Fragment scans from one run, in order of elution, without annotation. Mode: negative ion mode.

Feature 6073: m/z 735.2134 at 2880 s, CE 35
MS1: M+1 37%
563.1598:100 545.2280:26 269.1235:15 717.3312:12 591.3116:5 675.1627:4 465.2006:3 657.2430:2 633.1689:2

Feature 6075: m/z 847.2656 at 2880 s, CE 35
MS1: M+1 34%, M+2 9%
803.9460:100 830.4717:84 670.3530:73 762.1922:54 816.3080:53 726.1578:44 672.5264:37 812.2921:32 692.5443:27 399.0422:24

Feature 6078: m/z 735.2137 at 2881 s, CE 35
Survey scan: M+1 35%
563.2029:100 545.2236:29 269.1085:17 717.2025:15 591.2773:6 675.0971:3 465.1955:3 633.3239:3 657.2343:3

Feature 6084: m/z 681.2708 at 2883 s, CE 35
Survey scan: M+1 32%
621.3293:100 663.2755:45 649.3466:14 662.5273:11 620.2601:11 523.1634:9 589.2625:9 631.2345:8 648.1984:4 405.1887:3

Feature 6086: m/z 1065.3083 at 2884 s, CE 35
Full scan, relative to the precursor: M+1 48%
889.2871:100 1021.3218:93 597.2648:67 1035.4966:42 726.2380:39 614.1211:32 545.0912:25 1047.6270:20 815.2754:17 604.9916:16

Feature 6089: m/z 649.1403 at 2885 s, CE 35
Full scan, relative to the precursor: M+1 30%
315.2145:100 475.4460:62 607.2836:45 519.3214:40 300.0931:39 609.2064:34 633.4140:24 636.2870:24 505.3143:19 591.0447:17

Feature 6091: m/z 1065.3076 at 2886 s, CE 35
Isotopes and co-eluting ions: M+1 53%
889.2701:100 1021.1471:68 701.6534:23 903.3051:20 621.1774:17 901.5609:15 665.3357:12 756.3531:12 753.3085:11 929.6200:9

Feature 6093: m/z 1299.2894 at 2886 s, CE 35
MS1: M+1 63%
810.3651:100 1117.5017:76 755.4900:67 1205.1243:66 1212.8436:64 1123.3853:43 1254.1469:26 763.3136:20

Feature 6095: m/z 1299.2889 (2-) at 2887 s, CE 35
1256.4615:100 1195.0133:91 1124.6095:79 1058.6479:75 1221.4896:75 1254.5425:71

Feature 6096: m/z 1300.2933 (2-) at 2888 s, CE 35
1253.4098:100 1282.2020:71 1154.9929:33 974.2113:30 1254.2703:24 1256.5616:21 654.4512:18 441.1047:14 733.3776:14 1263.6301:11

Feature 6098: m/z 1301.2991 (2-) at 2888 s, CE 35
605.1261:100 606.1494:80 1211.4796:38 563.2408:27 564.2221:12 545.2113:7 1255.4802:5 546.0502:5 1220.0714:4 733.5007:4

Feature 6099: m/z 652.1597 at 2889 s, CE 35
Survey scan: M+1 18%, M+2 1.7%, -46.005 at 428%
608.1539:100 634.3535:15 476.2673:10 633.1850:9 475.1715:9 505.2614:4 592.2478:4 610.1768:3 315.0590:3 357.7870:3

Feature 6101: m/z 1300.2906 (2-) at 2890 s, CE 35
1284.3923:100 562.6244:74 1123.4902:27 689.2456:27 1177.6710:20 1281.5015:18 964.0389:13 1268.7449:11

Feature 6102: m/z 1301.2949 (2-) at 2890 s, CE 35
605.2095:100 606.1243:76 1211.4213:34 649.3546:13 1269.0304:11 943.6244:11 1255.9333:9 775.1950:9 650.1252:8 1124.8983:8

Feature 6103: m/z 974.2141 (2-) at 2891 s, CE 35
930.1841:100 955.5475:33 679.5932:23 856.4372:21 617.3946:21 605.6188:16 811.2297:10 400.4510:8 678.1841:8 631.8348:6

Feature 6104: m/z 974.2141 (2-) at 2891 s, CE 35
930.4388:100 956.2341:28 798.8868:27 606.4343:12 637.1768:12 399.1407:9 929.2804:8 573.4860:8 812.1622:6 676.3571:6

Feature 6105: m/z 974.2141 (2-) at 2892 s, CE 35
930.2640:100 509.3270:42 655.4044:32 957.3508:32 637.2682:29 787.6304:29 343.4829:27 628.3746:27 780.6923:19

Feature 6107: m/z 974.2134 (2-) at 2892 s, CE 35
930.1476:100 911.3313:66 955.2907:60 601.9581:56 449.6891:49 929.2330:39 467.4811:37 956.5807:36 893.2512:28

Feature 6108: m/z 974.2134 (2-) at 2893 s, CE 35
930.2305:100 662.5739:43 908.4556:30 459.1753:12

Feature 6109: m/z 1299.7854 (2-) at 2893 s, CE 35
605.1093:100 648.2410:2

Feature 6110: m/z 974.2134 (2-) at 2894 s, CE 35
799.1678:100 643.2872:15 637.6432:15 955.0557:12 871.7983:12

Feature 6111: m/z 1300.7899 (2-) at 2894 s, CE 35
605.1836:100 606.1111:80 1211.7102:5 648.7267:5 1255.5996:4 563.2231:2 564.2903:2

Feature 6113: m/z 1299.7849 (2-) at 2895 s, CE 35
605.2502:100 648.7275:6 1210.3566:4 1254.7139:4 563.2740:2

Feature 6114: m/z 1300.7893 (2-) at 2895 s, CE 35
605.1708:100 606.2737:59 648.6788:5 1211.7372:5 1255.7263:4 649.8129:3 1210.8484:3 1254.8870:3 473.2498:2

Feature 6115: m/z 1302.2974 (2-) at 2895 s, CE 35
608.4414:100 607.5348:76 606.1583:48 604.9585:46 651.0410:45 1212.7635:39 1116.7732:20 1213.7195:11 1269.0323:11

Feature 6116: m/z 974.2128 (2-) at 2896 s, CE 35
799.5969:100 607.4534:91 915.1130:74 931.3545:71 957.4501:71 903.3163:50 798.9166:44 956.0752:36

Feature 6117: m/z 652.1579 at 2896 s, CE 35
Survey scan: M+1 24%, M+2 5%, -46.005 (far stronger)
475.3720:100 476.3768:29 608.3751:16 642.9832:12 634.3227:10 609.1245:9 589.1249:8 615.3264:8 591.3036:7 519.4305:7

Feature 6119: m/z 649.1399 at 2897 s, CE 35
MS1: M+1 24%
475.3510:100 606.2610:22 488.1877:20 589.9952:12 442.9808:10 633.2076:10 560.1902:7 607.2465:7 357.1486:7 632.2213:7

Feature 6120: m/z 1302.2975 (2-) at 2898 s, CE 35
605.2139:100 606.2897:100 607.3401:84 608.0501:75 1266.8024:34 1212.8420:33 972.6628:20 1257.2577:18

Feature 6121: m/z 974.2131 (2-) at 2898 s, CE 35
447.1346:100 957.3969:73 626.0361:66 540.9914:62

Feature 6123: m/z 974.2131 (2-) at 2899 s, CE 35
607.3615:100

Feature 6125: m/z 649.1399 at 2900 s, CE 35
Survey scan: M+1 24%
475.2954:100 531.1212:9 606.0092:5 621.6500:4 589.1939:3 489.3697:3 609.7074:2 607.2480:2 519.4146:2

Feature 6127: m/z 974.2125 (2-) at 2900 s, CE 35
956.0400:100

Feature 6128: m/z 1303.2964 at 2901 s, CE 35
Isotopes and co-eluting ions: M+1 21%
609.2799:100 605.9650:96 607.1368:93 1091.2438:81 608.2847:41

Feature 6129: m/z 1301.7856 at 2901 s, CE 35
606.1316:100 607.1179:90 605.2131:61 1256.7848:11 1256.0110:9 474.0213:7 457.1379:5 648.9563:5 1212.2339:5 649.7593:5

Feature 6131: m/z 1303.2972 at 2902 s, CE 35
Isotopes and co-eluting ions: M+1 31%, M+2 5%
1284.0808:100 608.3403:50

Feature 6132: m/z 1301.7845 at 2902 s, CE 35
606.1450:100 607.1896:79 605.1245:76 1256.6188:21 1212.1125:9 1212.9119:6 650.0345:5 563.2797:4 473.0504:4 648.7111:3

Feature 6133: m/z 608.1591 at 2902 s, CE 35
269.0588:100 270.0683:96 271.1078:82 565.1815:52 475.1969:48 566.1627:41 474.4114:27 272.1504:22 476.2649:22 547.2407:14

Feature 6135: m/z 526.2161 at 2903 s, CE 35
407.4056:100

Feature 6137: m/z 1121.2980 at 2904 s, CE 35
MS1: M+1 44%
1019.4004:100 1077.2694:100

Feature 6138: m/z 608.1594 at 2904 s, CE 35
270.0809:100 269.0678:90 271.0516:77 566.1833:56 565.2516:43 476.2103:41 475.1632:38 272.0772:33 474.2066:17 548.2677:16

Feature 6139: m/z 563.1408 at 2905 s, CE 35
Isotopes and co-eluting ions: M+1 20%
269.0898:100 431.1323:17 443.2170:4 311.1566:3

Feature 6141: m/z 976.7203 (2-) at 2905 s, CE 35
958.5047:100

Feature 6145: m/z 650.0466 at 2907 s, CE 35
606.2501:100 632.2142:33 605.2596:16 472.3105:12 559.3630:10

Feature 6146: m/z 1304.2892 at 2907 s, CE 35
606.9902:100

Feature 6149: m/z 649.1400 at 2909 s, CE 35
605.2287:100 587.4429:9 631.3860:3

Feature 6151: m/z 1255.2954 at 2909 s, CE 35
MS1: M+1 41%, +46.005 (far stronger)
1235.8260:100 759.8781:81 1041.5560:70 1155.1021:63

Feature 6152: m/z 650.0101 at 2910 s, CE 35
605.2860:100 606.2505:35 577.2037:23 632.5541:21 400.2142:14 569.2883:11 242.8447:7 309.0595:6 508.3235:6 487.0292:5

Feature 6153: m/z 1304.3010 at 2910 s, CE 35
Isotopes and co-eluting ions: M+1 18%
1244.1160:100 1218.1655:67 605.3529:41

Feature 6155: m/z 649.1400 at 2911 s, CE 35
605.1749:100 619.4318:33 501.6045:6

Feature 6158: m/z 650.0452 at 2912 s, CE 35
631.6525:100 605.2495:88 563.6352:60 293.1173:58 487.4175:40

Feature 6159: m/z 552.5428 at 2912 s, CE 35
534.8000:100 523.7961:37

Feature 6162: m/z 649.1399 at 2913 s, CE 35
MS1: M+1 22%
606.2556:100 632.2757:14 503.4603:7 587.6414:3 488.5557:3

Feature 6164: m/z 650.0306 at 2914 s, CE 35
605.3256:100 606.2764:21 632.3195:5 355.2225:3

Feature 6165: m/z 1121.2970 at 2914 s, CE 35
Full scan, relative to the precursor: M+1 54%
1019.1692:100

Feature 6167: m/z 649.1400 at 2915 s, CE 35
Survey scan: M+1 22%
606.2783:100 517.4013:4 470.1536:3 589.3246:2

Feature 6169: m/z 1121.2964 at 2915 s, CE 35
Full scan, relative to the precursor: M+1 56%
947.7926:100 1079.2878:93

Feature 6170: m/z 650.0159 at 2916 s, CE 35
605.1044:100 487.2350:7 606.1506:5 517.2940:4 575.5041:4 499.4601:4 631.1959:3 515.4658:3 533.8410:2 488.3280:2

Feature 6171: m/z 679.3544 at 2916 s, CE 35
661.3587:100 503.2354:19 485.3297:17 599.3574:14 323.2268:11 543.4269:11 573.1882:9 617.5458:7 341.3441:6 593.3886:6

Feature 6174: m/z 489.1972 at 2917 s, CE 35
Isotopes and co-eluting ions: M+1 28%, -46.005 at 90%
285.0734:100 284.1376:68 193.0871:65 337.2778:37 279.0317:21 471.3678:19 373.1342:14 283.2029:13 447.1551:11 354.9753:10

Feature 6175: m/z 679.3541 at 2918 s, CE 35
661.3735:100 341.2305:29 503.3452:26 543.2624:24 603.2712:20 405.2231:14 647.2308:13 562.4544:10 317.2443:9 635.1639:9

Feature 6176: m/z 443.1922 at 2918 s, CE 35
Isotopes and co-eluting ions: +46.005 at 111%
269.1572:100 268.1098:62 293.2110:8 307.9810:8 311.2160:6 383.0439:2

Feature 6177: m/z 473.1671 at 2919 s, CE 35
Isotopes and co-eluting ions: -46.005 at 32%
269.0484:100 268.0432:37 270.1562:6 311.0923:6 283.1488:2

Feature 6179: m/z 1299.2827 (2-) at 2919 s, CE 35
605.2893:100 1254.8768:26 1280.4996:6 1210.5420:6 1268.4141:5

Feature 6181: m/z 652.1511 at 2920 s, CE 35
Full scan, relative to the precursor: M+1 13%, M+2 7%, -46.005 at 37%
633.2370:100 475.2908:95 591.2665:32 609.2704:29 476.2763:21 493.3683:18 481.3179:17 519.3762:16 417.3651:15 615.2250:12

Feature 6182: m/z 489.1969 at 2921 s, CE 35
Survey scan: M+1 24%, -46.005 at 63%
285.1871:100 284.1415:44 193.0774:15 257.1528:8 279.1313:7 173.0667:6 471.2852:6 327.3467:5 339.2785:5 373.0420:4

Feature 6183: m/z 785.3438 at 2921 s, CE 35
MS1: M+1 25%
741.5277:100 605.2739:19 675.4857:17 621.8364:13 767.9059:9

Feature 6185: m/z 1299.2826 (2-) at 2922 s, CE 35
605.2070:100 431.2596:16

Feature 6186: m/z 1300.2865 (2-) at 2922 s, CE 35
605.1943:100 606.1590:6 648.8185:6 563.3369:3 1254.8203:2 1210.8541:2

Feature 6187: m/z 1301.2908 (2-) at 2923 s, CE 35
605.1823:100 606.1317:88 1255.5732:8 1211.6924:6 648.5820:5 649.8122:5 563.3812:3 1211.0247:2

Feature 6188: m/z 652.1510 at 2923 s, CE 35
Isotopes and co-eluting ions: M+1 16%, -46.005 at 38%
633.3826:100 475.4009:100 315.1168:47 590.9557:35 607.2288:35 476.2243:31 357.0273:28 529.0412:21 499.4354:19 615.0651:18

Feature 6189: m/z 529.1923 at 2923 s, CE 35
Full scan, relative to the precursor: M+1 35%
487.2324:100 511.0395:61 413.1758:61 379.3339:44 426.9823:38 396.9847:32 484.8627:28 203.0460:23 355.1696:21

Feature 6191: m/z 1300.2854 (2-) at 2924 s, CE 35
605.2654:100 1210.5217:4 648.8444:3 1254.5731:3 563.2689:2

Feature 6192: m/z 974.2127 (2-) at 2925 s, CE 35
956.2726:100 954.8430:53

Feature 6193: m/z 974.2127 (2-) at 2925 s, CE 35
625.0833:100 495.8004:56 794.6080:38 799.1939:34 535.6116:26 678.9872:25 565.3552:20

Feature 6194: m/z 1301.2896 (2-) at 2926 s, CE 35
605.1909:100 606.1548:92 1211.5962:10 649.8766:6 648.9457:5 1255.5432:5 563.2433:4

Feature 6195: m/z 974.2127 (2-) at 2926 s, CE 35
625.2311:100 607.2819:55 811.2039:34 589.3138:24 648.8871:17 938.0541:8 799.3667:7 751.3340:7 957.1787:6

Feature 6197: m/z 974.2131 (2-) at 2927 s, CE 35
643.4998:100 1380.0837:75 955.2751:67 374.0468:25

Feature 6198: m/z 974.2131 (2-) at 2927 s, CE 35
513.0181:100 649.2225:52 779.2839:46 810.6833:44 466.3737:29

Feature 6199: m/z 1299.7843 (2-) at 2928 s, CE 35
605.1475:100 648.6400:5 1210.6270:4 563.1523:4 1254.6729:3

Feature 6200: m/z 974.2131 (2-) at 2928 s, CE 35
625.5248:100 297.0666:66 607.4908:62 331.3323:61 843.3865:54 513.1532:40 769.6661:19 367.2442:19 751.2814:17 871.5394:16

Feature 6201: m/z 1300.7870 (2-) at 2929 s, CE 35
605.1635:100 606.1840:90 1255.7798:5 1211.2786:5 648.7134:5 649.7493:4 563.2469:4 1211.9242:4 564.1514:3 473.1967:2

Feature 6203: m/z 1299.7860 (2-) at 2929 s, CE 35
605.1804:100 648.6252:6 1254.6011:3 563.2197:3

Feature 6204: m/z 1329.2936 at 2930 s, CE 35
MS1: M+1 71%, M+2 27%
635.0890:100 1284.3610:80 634.4248:39 503.3911:22 843.7898:22 1299.2882:17

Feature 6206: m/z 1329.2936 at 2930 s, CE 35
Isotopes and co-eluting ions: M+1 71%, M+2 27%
635.2535:100 605.2566:86 678.3243:14 667.6306:12 592.9576:11 1199.0684:7 636.4845:6 1241.0776:6 1311.4238:4

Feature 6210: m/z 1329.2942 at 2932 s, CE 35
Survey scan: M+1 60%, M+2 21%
488.2369:100 1240.8989:24 1311.2698:24

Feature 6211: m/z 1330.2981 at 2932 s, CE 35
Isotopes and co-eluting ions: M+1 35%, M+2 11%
635.1781:100 605.2385:83 649.2159:6 563.0907:5 413.3425:5 1283.9429:3 503.0481:3 1284.7410:3

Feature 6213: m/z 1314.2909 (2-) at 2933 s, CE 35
1270.2700:100 1295.0823:24

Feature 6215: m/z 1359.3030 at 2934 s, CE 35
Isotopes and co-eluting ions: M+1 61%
1359.6665:100

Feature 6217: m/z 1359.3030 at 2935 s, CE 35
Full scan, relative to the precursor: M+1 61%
635.2189:100

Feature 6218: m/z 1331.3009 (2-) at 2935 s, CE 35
635.1270:100 636.2273:93 606.1478:64 605.1800:59 1241.7806:9 1285.6196:9 679.7565:6 678.6458:6 1240.8914:4 1311.8588:3

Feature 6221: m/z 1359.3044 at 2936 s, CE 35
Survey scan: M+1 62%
1296.2012:100 1166.4445:74

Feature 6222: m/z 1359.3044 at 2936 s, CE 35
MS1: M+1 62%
635.1293:100 678.9744:16 1316.3964:4 1327.3312:4 1270.6810:3 593.0370:2 1315.0308:2

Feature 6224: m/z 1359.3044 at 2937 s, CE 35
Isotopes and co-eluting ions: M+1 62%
635.1547:100 636.2173:84 679.3007:7 679.9414:6 1315.2415:5 1271.5341:3 594.1205:3

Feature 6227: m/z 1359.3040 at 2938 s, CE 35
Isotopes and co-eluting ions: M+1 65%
636.2158:100 635.1493:100 679.6862:5 678.8132:4 594.1686:3 593.0728:3 678.0747:3 1273.7659:2

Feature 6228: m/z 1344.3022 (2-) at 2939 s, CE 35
873.5348:100 1326.5007:98 474.5721:51 1130.6045:42

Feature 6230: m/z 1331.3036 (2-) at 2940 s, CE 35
1312.1970:100 876.9279:58 1291.9312:22 748.3745:13 1283.8497:12

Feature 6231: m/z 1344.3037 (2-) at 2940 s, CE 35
1045.1678:100 1239.6693:79

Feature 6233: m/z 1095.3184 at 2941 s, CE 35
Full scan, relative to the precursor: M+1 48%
639.5140:100 918.6448:64 1051.6239:47

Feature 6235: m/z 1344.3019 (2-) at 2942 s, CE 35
1146.4482:100 640.4790:96 1172.9238:66

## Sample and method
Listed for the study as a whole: Petroselinum crispum, blank sample
MS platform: LTQ-FT (Thermo Fisher Scientific)
This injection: treatment: greenhouse grown, 15N labeled; organism: Petroselinum crispum; tissue: shoot; cultivar: Paramount
Title: LC-MS analysis of parsley
Accession: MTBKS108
